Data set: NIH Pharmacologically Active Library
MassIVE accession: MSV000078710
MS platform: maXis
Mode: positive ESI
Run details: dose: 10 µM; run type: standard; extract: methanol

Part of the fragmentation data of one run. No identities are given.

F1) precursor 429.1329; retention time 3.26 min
165.002/41%|188.067/49%|189.064/42%|189.085/49%|
193.085/74%|194.099/40%|202.108/58%|214.048/41%|
216.119/80%|217.067/40%|228.059/40%|229.115/48%|
231.088/46%|242.975/41%|243.090/43%|260.236/44%|
267.872/40%|271.087/40%|272.009/53%|274.045/43%|
280.058/43%|287.015/50%|396.103/48%|397.085/58%|
412.100/100%|412.240/46%|413.110/58%|414.113/43%

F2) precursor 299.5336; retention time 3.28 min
88.883/30%|99.043/35%|101.028/44%|102.089/73%|
110.955/35%|116.107/93%|123.113/95%|126.052/29%|
128.112/46%|136.072/34%|141.152/46%|145.050/34%|
158.043/23%|159.066/25%|166.100/34%|168.926/26%|
170.082/25%|202.103/100%|203.102/34%|216.128/41%|
230.004/34%|234.140/30%|240.916/26%|243.143/38%|
245.158/27%|247.933/33%|250.768/23%|252.881/38%

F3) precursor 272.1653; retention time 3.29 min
99.043/42%|114.057/28%|119.070/24%|128.103/30%|
132.953/23%|142.073/34%|145.045/28%|149.078/27%|
165.094/27%|167.081/22%|168.086/29%|184.112/26%|
189.060/25%|191.070/35%|192.081/35%|193.085/100%|
196.076/27%|197.047/26%|198.128/57%|210.129/35%|
211.091/29%|211.145/33%|212.098/26%|213.152/31%|
216.844/31%|225.036/28%|241.132/24%|270.137/27%

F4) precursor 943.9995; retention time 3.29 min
107.963/96%|241.064/64%|371.980/87%|405.358/17%|
433.932/85%|480.848/58%|490.952/70%|520.025/9%|
619.316/64%|626.325/100%|634.801/51%|639.177/66%|
666.685/53%|711.764/41%|723.652/87%|745.241/81%|
756.723/23%|812.812/58%|864.066/36%|895.410/9%

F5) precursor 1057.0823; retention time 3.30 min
136.070/67%|137.067/40%|137.084/34%|209.109/35%|
293.181/46%|331.803/16%|402.254/24%|427.060/16%|
480.080/22%|528.486/26%|628.698/28%|642.785/24%|
696.784/17%|699.687/20%|722.686/25%|753.791/17%|
781.830/27%|812.319/27%|815.209/32%|845.618/25%|
856.744/28%|858.977/23%|862.639/21%|943.996/100%|
945.003/44%|1018.576/23%|1021.952/30%|1052.728/17%

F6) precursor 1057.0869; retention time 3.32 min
136.070/33%|137.067/28%|156.949/35%|208.031/17%|
263.150/23%|306.171/26%|309.260/16%|374.225/26%|
430.398/30%|568.920/20%|587.851/20%|607.696/16%|
612.750/20%|631.246/28%|633.147/20%|669.401/22%|
671.463/16%|716.593/26%|754.091/25%|776.246/22%|
790.860/17%|811.003/20%|826.294/27%|852.775/20%|
944.005/100%|945.008/28%|946.043/17%|1012.987/17%

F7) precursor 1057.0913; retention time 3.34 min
97.884/46%|136.067/31%|139.011/33%|357.197/27%|
424.297/25%|436.930/29%|497.741/14%|598.176/32%|
634.280/32%|639.897/13%|660.809/19%|671.097/35%|
681.652/27%|695.718/23%|697.699/21%|769.016/17%|
778.794/30%|819.044/29%|832.204/31%|840.845/21%|
882.163/14%|891.587/25%|919.721/17%|936.700/23%|
943.989/100%|944.962/19%|945.003/26%|949.408/17%

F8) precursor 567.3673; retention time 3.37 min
102.087/21%|119.040/22%|123.118/22%|141.986/21%|
145.043/29%|162.075/28%|166.161/26%|168.066/33%|
202.128/29%|203.123/21%|227.131/24%|228.127/30%|
271.158/24%|284.184/99%|285.179/23%|291.005/20%|
309.884/23%|327.233/22%|338.010/22%|366.759/22%|
411.965/22%|424.482/26%|427.081/29%|453.940/29%|
485.282/33%|512.309/23%|545.459/25%|567.362/100%

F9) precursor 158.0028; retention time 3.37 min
71.946/59%|84.036/98%|97.042/86%|97.068/31%|
108.964/86%|114.985/57%|115.050/84%|115.961/65%|
116.055/92%|133.979/96%|139.053/86%|140.050/92%|
143.072/100%|145.038/45%|152.051/78%

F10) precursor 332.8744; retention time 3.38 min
99.047/32%|102.087/18%|115.040/33%|115.062/17%|
121.096/32%|123.113/64%|126.054/40%|129.955/21%|
135.101/22%|138.875/22%|143.090/62%|145.047/61%|
146.049/19%|156.096/18%|159.067/100%|162.072/17%|
169.100/29%|170.085/18%|187.106/22%|202.105/100%|
203.110/20%|205.076/20%|209.023/22%|216.121/53%|
217.114/23%|217.137/18%|284.190/32%|291.195/21%

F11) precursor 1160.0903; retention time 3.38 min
146.138/14%|175.801/17%|226.115/17%|235.140/17%|
239.088/100%|239.149/15%|240.093/14%|241.065/18%|
241.934/11%|242.058/12%|272.004/12%|294.943/11%|
301.142/18%|438.835/19%|702.972/15%|720.724/16%|
769.165/11%|798.245/13%|801.357/11%|815.738/15%|
817.047/11%|836.948/15%|947.643/15%|953.061/11%|
960.128/13%|992.297/16%|1001.806/11%|1054.144/15%

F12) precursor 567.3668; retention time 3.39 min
123.111/39%|124.104/30%|144.064/31%|152.940/26%|
158.965/33%|166.162/38%|187.943/39%|202.098/47%|
209.126/38%|246.141/27%|246.163/54%|253.157/41%|
271.976/41%|284.168/35%|284.196/52%|285.182/100%|
286.190/32%|298.977/54%|312.880/35%|321.248/40%|
326.024/29%|330.941/32%|355.199/37%|376.806/45%|
456.152/29%|467.146/49%|486.289/33%|528.505/63%

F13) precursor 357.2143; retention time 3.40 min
95.076/23%|99.043/63%|100.046/24%|102.089/50%|
115.037/43%|115.066/23%|123.116/56%|125.118/22%|
126.051/20%|143.091/24%|144.071/20%|145.050/43%|
146.049/28%|158.073/27%|159.065/47%|159.191/21%|
176.092/25%|184.819/21%|197.142/24%|202.105/100%|
216.123/90%|217.126/21%|228.134/20%|237.144/22%|
248.043/20%|274.025/19%|292.153/22%|307.702/20%

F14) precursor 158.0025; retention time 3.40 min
97.042/30%|104.047/33%|110.012/14%|114.048/22%|
115.053/100%|116.925/21%|124.971/26%|128.047/31%|
128.985/29%|130.978/19%|136.032/23%|139.053/29%|
140.062/24%|141.065/21%|143.048/17%|143.067/24%|
154.060/25%

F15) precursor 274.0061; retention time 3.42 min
83.954/8%|94.906/8%|95.065/8%|115.049/8%|
117.072/8%|125.015/7%|127.993/8%|129.962/7%|
132.917/7%|137.824/8%|140.059/6%|154.988/7%|
165.068/13%|167.073/42%|172.003/7%|180.078/7%|
190.066/10%|191.070/16%|192.080/53%|193.088/100%|
194.089/14%|195.049/8%|201.038/7%|203.018/7%|
203.038/8%|218.756/10%|230.069/22%|272.003/15%

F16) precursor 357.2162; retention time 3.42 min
45.948/25%|82.936/19%|86.916/23%|95.084/21%|
98.093/22%|115.038/58%|116.117/25%|123.115/56%|
127.159/27%|140.137/19%|143.091/21%|145.047/25%|
145.074/22%|147.109/20%|156.100/25%|156.974/21%|
159.062/37%|161.060/20%|162.072/22%|194.091/24%|
202.107/67%|215.781/21%|216.120/100%|217.123/20%|
228.116/23%|245.149/22%|251.926/29%|324.230/21%

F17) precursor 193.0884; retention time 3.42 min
85.983/23%|114.042/18%|114.089/19%|115.054/57%|
116.921/15%|120.947/19%|129.119/18%|134.055/18%|
134.939/18%|136.079/18%|138.041/21%|142.083/20%|
146.097/18%|153.066/12%|162.042/8%|163.047/12%|
165.068/100%|166.065/36%|166.081/21%|166.216/16%|
167.012/13%|167.074/18%|168.058/18%|177.049/14%|
178.067/21%|190.063/40%|191.069/79%|193.086/57%

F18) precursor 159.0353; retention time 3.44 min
84.036/5%|96.035/10%|97.046/41%|100.010/4%|
104.047/8%|110.010/5%|111.020/4%|111.056/3%|
113.036/4%|113.050/4%|114.046/3%|115.053/100%|
116.058/5%|117.056/11%|118.066/6%|128.046/12%|
137.039/4%|139.053/21%|140.056/7%|141.057/5%|
151.057/3%|152.050/6%|154.062/14%

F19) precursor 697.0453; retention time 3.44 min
94.039/8%|123.980/7%|125.918/8%|169.973/7%|
182.235/8%|193.087/17%|203.071/8%|205.107/7%|
207.045/7%|258.243/7%|272.001/10%|313.772/7%|
314.378/9%|315.048/92%|316.047/35%|317.047/100%|
318.052/12%|328.044/8%|353.954/14%|355.949/21%|
356.959/7%|357.945/10%|363.951/12%|367.938/7%|
378.987/12%|380.980/34%|397.011/7%|399.002/12%

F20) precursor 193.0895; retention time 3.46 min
68.939/12%|90.944/11%|104.049/15%|111.871/11%|
114.046/9%|114.086/9%|115.052/25%|116.061/10%|
130.066/8%|136.072/10%|138.048/11%|144.054/12%|
152.058/9%|152.129/11%|163.051/11%|164.065/8%|
165.068/92%|166.069/26%|167.071/15%|168.061/13%|
176.060/12%|177.057/9%|181.183/10%|188.921/11%|
189.786/12%|190.061/18%|191.072/100%|193.087/59%

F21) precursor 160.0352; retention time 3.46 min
47.012/5%|73.899/5%|84.034/8%|89.037/5%|
90.949/5%|97.046/70%|104.046/5%|111.030/4%|
112.065/5%|113.041/5%|115.053/100%|117.056/11%|
117.978/4%|128.047/7%|139.055/11%|152.054/5%|
154.064/6%

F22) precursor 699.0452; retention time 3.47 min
143.155/12%|170.968/10%|179.035/10%|193.090/10%|
237.131/13%|266.759/10%|268.113/11%|272.012/11%|
273.987/15%|315.048/100%|316.052/28%|317.046/99%|
318.052/49%|318.084/11%|353.955/9%|355.950/20%|
357.946/22%|366.992/15%|378.981/13%|380.982/34%|
382.986/10%|383.013/13%|390.891/12%|398.985/13%|
415.840/15%|442.817/11%|485.771/10%|537.820/10%

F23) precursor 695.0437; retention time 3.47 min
166.018/12%|168.965/12%|187.082/12%|234.143/15%|
238.055/16%|274.007/15%|276.138/18%|283.137/14%|
292.929/12%|305.141/11%|315.045/100%|316.051/36%|
317.044/64%|318.053/18%|319.050/14%|355.958/18%|
363.942/13%|365.144/11%|365.955/16%|370.182/14%|
380.003/14%|380.985/17%|397.003/12%|427.151/15%|
447.390/12%|485.942/13%|493.787/12%|532.828/16%

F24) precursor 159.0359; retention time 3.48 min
57.067/30%|91.041/25%|95.917/26%|96.039/31%|
97.045/100%|104.047/28%|110.018/26%|111.022/25%|
114.053/32%|115.052/79%|115.965/28%|116.058/78%|
118.067/27%|120.086/28%|127.058/28%|128.049/67%|
136.974/26%|137.037/26%|139.053/89%|142.991/27%|
143.177/24%|152.057/82%|153.051/42%|154.062/32%

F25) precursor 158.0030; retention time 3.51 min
46.967/56%|79.979/100%|97.049/65%|115.050/29%|
116.057/82%|139.070/65%

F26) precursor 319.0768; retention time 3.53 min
49.957/17%|54.066/16%|99.041/16%|114.006/18%|
139.029/17%|142.050/21%|156.013/18%|159.116/19%|
167.070/57%|168.078/34%|168.970/17%|171.189/19%|
180.078/31%|192.081/33%|193.086/100%|194.094/47%|
194.171/17%|202.103/19%|214.966/16%|216.115/31%|
234.037/21%|245.990/18%|246.975/18%|262.054/16%|
274.023/95%|275.014/28%|276.017/72%|277.021/19%

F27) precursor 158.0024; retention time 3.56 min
77.009/20%|97.045/100%|115.054/98%|117.054/83%

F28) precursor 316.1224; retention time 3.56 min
64.939/26%|107.049/24%|123.117/19%|136.116/28%|
147.077/20%|150.005/18%|154.015/19%|156.827/26%|
165.068/24%|167.071/17%|169.030/21%|171.025/28%|
171.101/20%|192.077/34%|193.083/100%|193.144/18%|
194.102/23%|197.080/17%|211.123/17%|261.058/20%|
262.049/19%|267.045/24%|270.992/21%|272.003/27%|
274.021/17%|274.044/22%|300.082/20%|316.124/28%

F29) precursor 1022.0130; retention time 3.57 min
307.028/35%|308.037/44%|521.731/29%|528.998/43%|
578.010/25%|581.369/30%|631.721/20%|634.280/20%|
650.295/46%|650.742/43%|664.051/25%|690.368/34%|
690.687/37%|739.325/50%|764.369/39%|771.020/23%|
779.199/12%|783.645/29%|785.992/38%|799.673/25%|
816.915/29%|844.750/45%|853.055/12%|899.730/40%|
943.985/100%|945.046/35%|1001.956/43%|1018.550/30%

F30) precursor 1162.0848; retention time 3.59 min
159.063/20%|181.047/55%|182.052/24%|216.123/16%|
217.868/14%|239.082/25%|241.067/100%|242.066/26%|
243.071/25%|244.022/12%|307.025/43%|322.176/28%|
367.247/17%|400.866/18%|711.196/20%|725.434/22%|
736.778/15%|792.344/13%|810.794/18%|833.438/21%|
903.764/19%|904.842/26%|919.594/19%|927.415/16%|
941.977/19%|943.991/16%|973.104/18%|1018.639/18%

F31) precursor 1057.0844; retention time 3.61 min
107.963/33%|134.997/50%|136.073/45%|137.084/43%|
241.064/51%|308.037/26%|319.018/47%|449.877/38%|
469.092/32%|499.153/33%|556.902/58%|570.032/34%|
633.909/32%|654.581/28%|723.152/38%|747.705/33%|
756.734/33%|790.765/50%|804.650/22%|869.023/24%|
929.592/29%|932.307/30%|943.989/100%|944.085/35%|
944.990/44%|949.536/28%|950.223/50%|957.847/29%

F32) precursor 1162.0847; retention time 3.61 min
108.997/25%|181.052/21%|239.086/29%|241.069/100%|
242.076/20%|271.999/15%|307.031/12%|310.108/12%|
367.983/16%|385.291/12%|552.594/12%|568.963/16%|
586.950/9%|637.759/20%|665.776/18%|682.005/26%|
763.676/20%|770.904/18%|839.258/16%|858.884/14%|
893.841/19%|899.563/17%|909.920/7%|942.252/9%|
943.975/13%|956.276/13%|1058.050/8%|1107.317/16%

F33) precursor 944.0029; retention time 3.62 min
285.046/76%|307.038/83%|323.005/59%|370.121/91%|
382.951/80%|437.822/54%|443.857/54%|492.192/80%|
513.761/74%|528.162/54%|542.191/80%|544.019/48%|
545.938/80%|583.993/76%|588.736/89%|603.841/63%|
611.885/57%|613.688/59%|633.013/74%|640.371/80%|
682.801/57%|686.228/100%|724.797/65%|733.854/65%|
761.753/89%|800.659/74%|860.992/80%|919.040/96%

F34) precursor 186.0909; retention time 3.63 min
88.992/20%|92.046/23%|97.986/17%|100.952/17%|
104.046/18%|109.043/18%|109.981/24%|110.060/27%|
115.051/20%|117.065/17%|128.062/20%|128.965/17%|
143.067/51%|150.037/23%|153.052/18%|156.085/22%|
157.094/19%|158.095/37%|158.121/18%|159.103/16%|
167.069/25%|168.058/15%|168.075/14%|171.065/17%|
171.104/16%|174.984/14%|182.829/29%|186.088/100%

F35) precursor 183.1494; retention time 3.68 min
91.893/25%|92.046/25%|95.962/20%|98.983/66%|
102.037/21%|110.059/100%|115.052/66%|116.042/22%|
116.064/34%|116.974/24%|120.062/21%|128.063/22%|
129.068/35%|130.068/21%|131.071/24%|138.046/22%|
141.066/22%|142.065/43%|143.071/97%|153.057/38%|
157.085/31%|158.096/66%|159.091/23%|166.060/48%|
167.070/76%|168.078/26%|171.059/42%|174.973/25%

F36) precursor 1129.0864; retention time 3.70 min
80.066/9%|205.062/11%|207.902/11%|208.070/100%|
209.076/19%|209.109/8%|210.080/10%|226.076/8%|
471.009/8%|578.863/8%|601.008/8%|695.908/13%|
706.777/8%|727.607/8%|739.072/9%|767.041/8%|
807.357/10%|807.726/11%|809.344/14%|838.365/9%|
873.265/10%|879.440/13%|887.326/7%|903.705/9%|
943.970/9%|944.019/14%|978.340/8%|980.832/9%

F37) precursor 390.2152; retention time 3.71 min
100.850/15%|109.104/18%|121.055/9%|149.030/21%|
162.886/21%|178.115/13%|202.097/17%|205.062/26%|
205.124/22%|206.132/20%|208.070/100%|219.086/5%|
226.076/35%|230.015/28%|234.951/16%|254.054/13%|
262.960/26%|270.049/18%|284.096/15%|298.247/14%|
309.208/14%|310.133/16%

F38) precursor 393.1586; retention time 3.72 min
119.081/16%|149.016/19%|167.028/8%|178.123/13%|
199.010/11%|206.121/15%|207.982/20%|208.074/100%|
209.076/19%|228.101/20%|235.898/14%|237.079/16%|
245.061/24%|246.159/14%|248.030/22%|250.122/17%|
267.924/5%|272.929/13%|293.039/11%|313.197/17%|
319.040/14%|340.114/15%|389.197/17%

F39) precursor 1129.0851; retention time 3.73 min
68.921/13%|177.014/12%|201.953/13%|205.065/12%|
208.072/100%|209.074/32%|210.076/14%|212.191/11%|
222.021/10%|281.705/10%|307.027/12%|416.823/12%|
681.169/10%|701.874/9%|764.909/9%|773.266/13%|
802.817/11%|828.625/9%|879.995/10%|886.561/12%|
894.377/11%|910.749/9%|932.763/14%|943.970/15%|
944.025/9%|1028.862/10%|1098.467/11%|1100.539/10%

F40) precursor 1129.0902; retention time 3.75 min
65.046/12%|79.022/14%|127.833/13%|178.926/16%|
183.168/17%|207.985/13%|208.072/100%|209.073/26%|
209.121/12%|210.069/13%|226.085/12%|307.026/20%|
540.811/12%|556.837/10%|582.815/12%|582.858/10%|
599.969/12%|604.816/13%|675.058/9%|721.286/9%|
725.852/10%|760.765/9%|787.707/11%|790.027/9%|
805.289/9%|848.910/9%|943.979/12%|1088.909/10%

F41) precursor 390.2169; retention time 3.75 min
109.091/8%|116.904/8%|118.896/5%|123.129/8%|
134.955/9%|145.043/8%|149.028/12%|165.066/5%|
179.953/6%|186.081/7%|191.144/9%|194.954/7%|
205.119/8%|207.176/7%|208.071/100%|227.080/5%|
235.070/6%|252.037/5%|259.075/7%|288.011/5%|
297.684/10%|357.164/4%

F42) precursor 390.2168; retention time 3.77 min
58.977/7%|102.091/6%|109.016/6%|111.121/5%|
119.092/6%|127.008/7%|136.832/7%|143.084/8%|
145.047/5%|164.963/5%|178.118/12%|183.214/6%|
199.112/6%|202.108/6%|204.088/5%|205.132/13%|
208.071/100%|209.046/5%|209.074/9%|210.115/7%|
216.059/4%|226.088/5%|234.948/4%|242.039/5%|
242.919/6%|256.155/4%|297.897/4%|304.186/5%

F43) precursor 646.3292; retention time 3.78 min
126.039/20%|168.968/27%|197.075/21%|200.110/20%|
208.063/16%|215.124/25%|241.129/25%|242.079/23%|
243.115/16%|245.130/25%|247.874/18%|254.102/22%|
257.121/23%|285.134/28%|287.903/20%|302.147/21%|
302.930/16%|304.162/100%|305.155/25%|308.904/25%|
326.147/19%|336.910/25%|348.160/19%|359.036/16%|
439.999/25%|451.221/20%|475.221/24%|518.799/22%

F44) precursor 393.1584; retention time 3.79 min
99.075/19%|123.120/6%|130.994/20%|133.011/21%|
135.115/25%|144.159/16%|149.016/16%|150.872/14%|
162.039/14%|170.987/18%|186.081/18%|192.834/21%|
205.130/15%|208.071/100%|208.252/7%|209.068/36%|
209.233/7%|209.985/11%|213.996/26%|216.106/20%|
222.045/23%|243.025/17%|310.873/19%|317.949/14%|
344.108/16%|349.911/23%|362.230/12%|375.212/19%

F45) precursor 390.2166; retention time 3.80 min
68.994/17%|72.036/18%|123.111/16%|126.126/20%|
136.074/17%|142.986/15%|150.936/15%|175.915/15%|
178.118/20%|184.115/19%|186.924/17%|191.942/17%|
196.899/13%|202.108/27%|203.117/19%|205.133/57%|
206.136/31%|206.145/25%|208.071/100%|209.066/14%|
210.080/16%|240.086/16%|272.209/19%|282.893/18%|
286.176/19%|289.140/13%|315.102/14%|316.843/12%

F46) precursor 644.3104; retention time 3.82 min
144.078/31%|152.077/29%|165.065/32%|172.068/28%|
175.029/30%|186.048/26%|188.090/36%|197.050/30%|
208.074/34%|224.068/27%|227.035/28%|241.096/28%|
241.130/42%|257.127/37%|260.140/36%|269.122/39%|
285.125/34%|288.920/30%|302.147/100%|303.147/28%|
325.148/97%|327.157/33%|366.188/28%|381.185/27%|
382.165/55%|384.205/28%|403.017/34%|497.821/32%

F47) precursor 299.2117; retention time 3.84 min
75.901/33%|117.093/25%|119.152/20%|139.018/22%|
142.946/24%|159.010/19%|164.981/19%|169.085/20%|
171.095/19%|181.083/21%|182.087/19%|183.100/27%|
184.107/85%|185.119/100%|196.116/27%|197.117/31%|
198.127/50%|199.137/24%|202.111/22%|210.125/42%|
213.145/35%|226.115/19%|228.164/23%|229.115/21%|
235.021/25%|239.168/20%|254.188/37%|299.208/44%

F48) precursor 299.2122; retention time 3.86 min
111.985/20%|124.997/20%|146.097/22%|154.886/20%|
157.141/20%|168.078/22%|170.046/24%|172.115/21%|
182.102/22%|184.107/67%|185.118/67%|194.913/28%|
196.112/43%|197.119/33%|198.126/57%|199.100/21%|
199.132/23%|211.088/24%|212.108/23%|212.138/33%|
217.122/21%|224.138/30%|227.119/38%|254.187/42%|
257.105/20%|264.958/27%|295.196/28%|299.210/100%

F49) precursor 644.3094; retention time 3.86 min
117.016/34%|192.809/32%|209.138/34%|211.091/32%|
220.931/31%|223.078/29%|227.089/28%|231.105/29%|
239.121/30%|240.123/31%|242.079/28%|243.040/33%|
243.108/62%|251.118/27%|257.121/61%|267.114/56%|
296.178/32%|297.162/30%|302.147/100%|303.155/29%|
326.136/30%|336.161/28%|382.166/49%|400.807/30%|
508.770/30%|582.277/34%|601.921/29%|644.316/28%

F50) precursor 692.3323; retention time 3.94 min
96.078/29%|129.103/29%|158.983/27%|186.089/40%|
188.068/49%|196.126/32%|213.102/50%|228.117/54%|
241.114/28%|243.103/69%|244.122/50%|245.130/56%|
255.108/42%|256.116/42%|257.126/42%|272.141/42%|
274.157/59%|275.156/28%|283.106/54%|307.108/28%|
312.138/29%|325.155/72%|335.162/27%|355.173/35%|
381.171/100%|382.169/40%|414.211/30%|679.352/30%

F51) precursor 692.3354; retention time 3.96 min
126.151/22%|152.062/23%|164.869/25%|189.071/22%|
195.118/22%|216.111/25%|228.094/22%|234.774/23%|
240.067/22%|241.903/22%|242.078/29%|245.126/65%|
255.108/31%|256.091/100%|276.132/24%|283.104/43%|
287.140/35%|300.134/24%|304.151/24%|325.154/44%|
327.903/24%|333.742/22%|350.162/30%|353.146/49%|
355.165/22%|413.192/24%|429.029/24%|470.672/25%
